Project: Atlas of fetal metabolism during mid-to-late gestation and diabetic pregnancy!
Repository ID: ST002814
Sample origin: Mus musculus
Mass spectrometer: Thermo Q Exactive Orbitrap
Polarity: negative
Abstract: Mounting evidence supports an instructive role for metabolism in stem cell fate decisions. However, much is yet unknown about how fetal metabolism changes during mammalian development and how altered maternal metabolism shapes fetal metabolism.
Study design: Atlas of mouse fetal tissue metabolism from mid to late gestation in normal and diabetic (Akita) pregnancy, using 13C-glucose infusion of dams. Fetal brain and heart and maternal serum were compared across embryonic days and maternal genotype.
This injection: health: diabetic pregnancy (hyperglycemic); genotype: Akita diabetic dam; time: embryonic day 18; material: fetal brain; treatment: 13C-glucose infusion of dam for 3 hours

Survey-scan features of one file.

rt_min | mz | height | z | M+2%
9.04 | 96.978 | 2.2e5 | - | -
9.04 | 259.970 | 2.0e5 | - | -
9.04 | 219.977 | 2.0e5 | - | -
9.04 | 277.155 | 1.9e5 | - | -
9.04 | 291.012 | 1.8e5 | - | -
9.04 | 277.048 | 1.4e5 | - | -
9.04 | 318.988 | 1.4e5 | - | -
9.04 | 252.924 | 1.4e5 | - | -
9.04 | 103.002 | 1.4e5 | - | -
9.04 | 618.002 | 1.2e5 | - | -
9.04 | 320.980 | 1.2e5 | - | -
9.04 | 476.983 | 1.2e5 | - | -
9.04 | 179.061 | 1.0e5 | - | -
9.04 | 179.087 | 1.0e5 | - | -
9.04 | 400.041 | 1.0e5 | - | -
9.04 | 336.069 | 9.7e4 | - | -
9.04 | 420.021 | 8.9e4 | - | -
9.04 | 498.967 | 8.7e4 | - | -
9.04 | 270.985 | 7.5e4 | - | -
9.04 | 135.070 | 7.5e4 | - | -
9.04 | 445.017 | 7.3e4 | - | -
9.04 | 336.999 | 7.2e4 | - | -
9.04 | 555.152 | 7.1e4 | - | -
9.04 | 287.994 | 6.7e4 | - | -
9.04 | 176.942 | 6.5e4 | - | -
9.04 | 177.040 | 6.0e4 | - | -
9.04 | 396.082 | 5.8e4 | - | -
9.04 | 139.006 | 5.5e4 | - | -
9.04 | 105.018 | 4.9e4 | - | -
9.04 | 311.168 | 4.8e4 | - | -
9.04 | 78.976 | 3.6e4 | - | -
9.04 | 325.184 | 3.3e4 | - | -
9.09 | 357.947 | 2.1e5 | - | -
9.09 | 326.988 | 2.1e5 | - | -
9.09 | 133.007 | 2.0e5 | - | -
9.09 | 98.972 | 1.8e5 | - | -
9.09 | 201.037 | 1.4e5 | - | -
9.09 | 261.037 | 1.4e5 | - | -
9.09 | 194.953 | 1.3e5 | - | -
9.09 | 268.983 | 1.3e5 | - | -
9.09 | 122.906 | 1.3e5 | - | -
9.09 | 439.085 | 1.2e5 | - | -
9.09 | 163.024 | 1.2e5 | - | -
9.09 | 300.978 | 1.2e5 | - | -
9.09 | 362.995 | 1.1e5 | - | -
9.09 | 574.960 | 1.0e5 | - | -
9.09 | 523.997 | 9.5e4 | - | -
9.09 | 235.013 | 9.1e4 | - | -
9.09 | 194.957 | 9.0e4 | - | -
9.09 | 125.023 | 8.9e4 | - | -
9.09 | 225.061 | 8.8e4 | - | -
9.09 | 176.997 | 8.1e4 | - | -
9.09 | 239.076 | 7.9e4 | - | -
9.09 | 440.033 | 7.9e4 | - | -
9.09 | 175.945 | 7.7e4 | - | -
9.09 | 194.908 | 7.6e4 | - | -
9.09 | 206.066 | 7.4e4 | - | -
9.09 | 335.101 | 7.3e4 | - | -
9.09 | 431.036 | 7.2e4 | - | -
9.09 | 141.018 | 7.1e4 | - | -
9.09 | 375.009 | 6.3e4 | - | -
9.09 | 672.938 | 5.9e4 | - | -
9.09 | 435.053 | 5.8e4 | - | -
9.09 | 377.921 | 4.4e4 | - | -
9.09 | 273.001 | 4.2e4 | - | -
9.09 | 135.033 | 4.2e4 | - | -
9.09 | 79.965 | 2.6e4 | - | -
9.15 | 272.923 | 1.6e5 | - | -
9.15 | 203.066 | 1.5e5 | - | -
9.15 | 433.942 | 1.5e5 | - | -
9.15 | 294.927 | 1.4e5 | - | -
9.15 | 398.955 | 1.3e5 | - | -
9.15 | 255.912 | 1.3e5 | - | -
9.15 | 178.939 | 1.2e5 | - | -
9.15 | 308.057 | 1.2e5 | - | -
9.15 | 135.944 | 1.2e5 | - | -
9.15 | 455.924 | 1.1e5 | - | -
9.15 | 336.870 | 9.7e4 | - | -
9.15 | 256.910 | 8.9e4 | - | -
9.15 | 219.035 | 8.3e4 | - | -
9.15 | 225.984 | 6.8e4 | - | -
9.15 | 479.078 | 6.8e4 | - | -
9.15 | 382.995 | 6.3e4 | - | -
9.15 | 276.970 | 5.7e4 | - | -
9.15 | 179.116 | 5.5e4 | - | -
9.15 | 96.981 | 5.3e4 | - | -
9.15 | 256.917 | 5.1e4 | - | -
9.15 | 205.051 | 4.8e4 | - | -
9.15 | 280.013 | 4.5e4 | - | -
9.15 | 156.935 | 4.4e4 | - | -
9.15 | 245.027 | 4.2e4 | - | -
9.15 | 553.900 | 3.9e4 | - | -
9.15 | 137.939 | 3.8e4 | - | -
9.15 | 259.067 | 3.1e4 | - | -
9.19 | 96.979 | 2.2e5 | - | -
9.19 | 134.057 | 1.8e5 | - | -
9.19 | 134.034 | 1.7e5 | - | -
9.19 | 314.879 | 1.5e5 | - | -
9.19 | 133.033 | 1.4e5 | - | -
9.19 | 96.944 | 1.2e5 | - | -
9.19 | 135.035 | 1.1e5 | - | -
9.19 | 135.061 | 1.1e5 | - | -
9.19 | 194.918 | 9.5e4 | - | -
9.19 | 416.965 | 9.1e4 | - | -
9.19 | 133.006 | 8.3e4 | - | -
9.19 | 176.960 | 7.0e4 | - | -
9.19 | 496.931 | 6.6e4 | - | -
9.19 | 531.918 | 6.5e4 | - | -
9.19 | 198.917 | 5.9e4 | - | -
9.19 | 261.007 | 3.9e4 | - | -
9.19 | 207.091 | 2.9e4 | - | -
9.25 | 172.000 | 2.2e5 | - | -
9.25 | 412.881 | 1.9e5 | - | -
9.25 | 238.976 | 1.8e5 | 1 | -
9.25 | 316.953 | 1.7e5 | - | -
9.25 | 276.024 | 1.4e5 | - | -
9.25 | 396.991 | 1.3e5 | - | -
9.25 | 118.012 | 1.3e5 | - | -
9.25 | 96.972 | 1.2e5 | - | -
9.25 | 96.957 | 1.1e5 | - | -
9.25 | 543.029 | 9.7e4 | - | -
9.25 | 432.855 | 8.9e4 | - | -
9.25 | 512.821 | 7.8e4 | - | -
9.25 | 182.934 | 7.7e4 | - | -
9.25 | 414.845 | 7.0e4 | - | -
9.25 | 137.024 | 6.6e4 | - | -
9.25 | 519.051 | 6.2e4 | - | -
9.25 | 72.992 | 5.3e4 | - | -
9.25 | 394.845 | 5.1e4 | - | -
9.25 | 412.869 | 5.0e4 | - | -
9.25 | 738.982 | 4.9e4 | - | -
9.25 | 662.987 | 4.2e4 | - | -
9.25 | 312.977 | 3.7e4 | - | -
9.25 | 393.043 | 3.5e4 | - | -
9.25 | 72.016 | 3.4e4 | - | -
9.25 | 434.863 | 2.8e4 | - | -
9.25 | 299.001 | 2.5e4 | - | -
9.30 | 293.046 | 2.0e5 | - | -
9.30 | 390.019 | 1.8e5 | - | -
9.30 | 134.033 | 1.5e5 | - | -
9.30 | 133.975 | 1.2e5 | - | -
9.30 | 391.022 | 1.2e5 | - | -
9.30 | 349.021 | 1.0e5 | - | -
9.30 | 294.049 | 1.0e5 | - | -
9.30 | 135.037 | 9.1e4 | - | -
9.30 | 484.986 | 8.4e4 | - | -
9.30 | 134.979 | 7.8e4 | - | -
9.30 | 350.024 | 5.4e4 | - | -
9.30 | 374.946 | 5.0e4 | - | -
9.30 | 380.022 | 4.8e4 | - | -
9.30 | 236.987 | 4.5e4 | - | -
9.30 | 476.957 | 4.0e4 | - | -
9.30 | 114.970 | 3.9e4 | - | -
9.30 | 475.029 | 3.6e4 | - | -
9.30 | 406.033 | 3.6e4 | - | -
9.30 | 418.973 | 3.5e4 | - | -
9.30 | 295.052 | 3.4e4 | - | -
9.30 | 454.838 | 2.5e4 | - | -
9.30 | 272.947 | 2.3e4 | - | -
9.35 | 377.012 | 1.4e5 | 1 | 23
9.35 | 417.020 | 1.1e5 | - | -
9.35 | 535.035 | 9.9e4 | - | -
9.35 | 336.886 | 5.0e4 | - | -
9.35 | 497.054 | 4.3e4 | - | -
9.35 | 287.028 | 4.1e4 | - | -
9.35 | 763.190 | 3.2e4 | - | -
9.35 | 402.967 | 2.8e4 | - | -
9.40 | 135.046 | 9.8e4 | - | -
9.40 | 307.150 | 7.7e4 | 1 | -
9.40 | 135.071 | 6.9e4 | - | -
9.40 | 118.950 | 6.8e4 | - | -
9.40 | 390.954 | 5.8e4 | - | -
9.40 | 135.013 | 5.5e4 | - | -
9.40 | 322.053 | 2.9e4 | - | -
9.40 | 426.913 | 2.7e4 | - | -
9.40 | 364.957 | 2.5e4 | - | -
9.46 | 289.115 | 1.9e5 | 1 | 15
9.46 | 415.036 | 1.6e5 | - | -
9.46 | 423.021 | 8.7e4 | - | -
9.46 | 346.947 | 6.9e4 | - | -
9.46 | 411.995 | 6.8e4 | - | -
9.46 | 328.936 | 5.2e4 | - | -
9.46 | 242.033 | 4.7e4 | - | -
9.46 | 298.046 | 3.9e4 | - | -
9.46 | 304.981 | 3.8e4 | - | -
9.46 | 207.024 | 3.3e4 | - | -
9.46 | 587.029 | 3.2e4 | - | -
9.46 | 127.050 | 2.3e4 | - | -
9.51 | 665.213 | 2.1e5 | 1 | -
9.51 | 282.020 | 2.0e5 | 2 | -
9.51 | 182.897 | 1.1e5 | - | -
9.51 | 134.987 | 8.7e4 | - | -
9.51 | 152.985 | 6.5e4 | - | -
9.51 | 283.023 | 5.1e4 | - | -
9.51 | 283.525 | 4.8e4 | - | -
9.51 | 206.935 | 4.5e4 | - | -
9.51 | 701.940 | 3.7e4 | - | -
9.51 | 349.053 | 3.7e4 | - | -
9.51 | 184.893 | 3.5e4 | - | -
9.51 | 546.501 | 3.4e4 | - | -
